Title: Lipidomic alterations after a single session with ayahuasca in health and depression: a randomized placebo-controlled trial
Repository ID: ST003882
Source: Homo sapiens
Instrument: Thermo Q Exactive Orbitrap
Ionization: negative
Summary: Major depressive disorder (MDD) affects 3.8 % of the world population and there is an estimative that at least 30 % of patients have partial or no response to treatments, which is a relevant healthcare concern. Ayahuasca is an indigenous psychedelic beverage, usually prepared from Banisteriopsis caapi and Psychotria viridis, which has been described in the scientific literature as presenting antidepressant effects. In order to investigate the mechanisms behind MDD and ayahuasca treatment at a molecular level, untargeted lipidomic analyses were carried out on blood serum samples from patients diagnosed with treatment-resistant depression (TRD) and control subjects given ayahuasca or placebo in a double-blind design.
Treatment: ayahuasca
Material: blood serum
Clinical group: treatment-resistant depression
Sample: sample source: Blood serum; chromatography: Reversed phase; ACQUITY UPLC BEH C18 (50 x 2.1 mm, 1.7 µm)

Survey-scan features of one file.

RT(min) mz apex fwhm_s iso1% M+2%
13.13 130.9922 5.1e5 7 - -
13.13 289.1294 4.7e5 108 - -
13.13 493.3387 4.5e5 27 - -
13.13 204.9937 4.3e5 24 - -
13.13 117.0558 2.1e5 15 - -
13.14 334.9175 3.1e5 12 - -
13.14 323.0212 2.8e5 25 - -
13.14 670.5739 2.6e5 11 - -
13.14 303.1814 2.2e5 6 - -
13.14 443.2283 1.8e5 4 - -
13.15 141.0109 3.9e5 7 - -
13.15 287.9944 2.9e5 24 - -
13.15 277.9363 2.9e5 18 - -
13.15 399.2024 2.7e5 8 - -
13.15 241.0566 2.1e5 5 - -
13.15 183.1027 2.1e5 6 - -
13.16 742.5390 3.2e5 17 - -
13.16 547.3118 3.0e5 15 - -
13.16 425.0536 2.5e5 27 - -
13.16 250.9172 2.4e5 22 - -
13.16 329.2333 2.3e5 32 - -
13.17 390.0007 4.1e5 16 - -
13.17 282.9758 2.8e5 10 - -
13.17 491.2448 2.3e5 7 - -
13.17 357.1558 2.0e5 12 - -
13.19 301.0776 3.9e5 14 - -
13.19 414.9233 3.8e5 16 - -
13.19 364.9786 3.7e5 14 - -
13.19 216.9944 3.6e5 11 - -
13.19 379.2511 2.9e5 6 - -
13.19 503.2866 2.9e5 17 - -
13.19 496.9266 2.7e5 13 - -
13.19 423.2608 2.2e5 8 - -
13.19 361.9363 2.0e5 7 - -
13.19 385.2232 1.9e5 6 - -
13.19 196.9515 1.7e5 8 - -
13.20 444.9849 4.7e5 9 - -
13.20 224.0233 3.5e5 18 - -
13.20 687.5719 2.7e5 8 - -
13.20 540.3459 2.3e5 11 - -
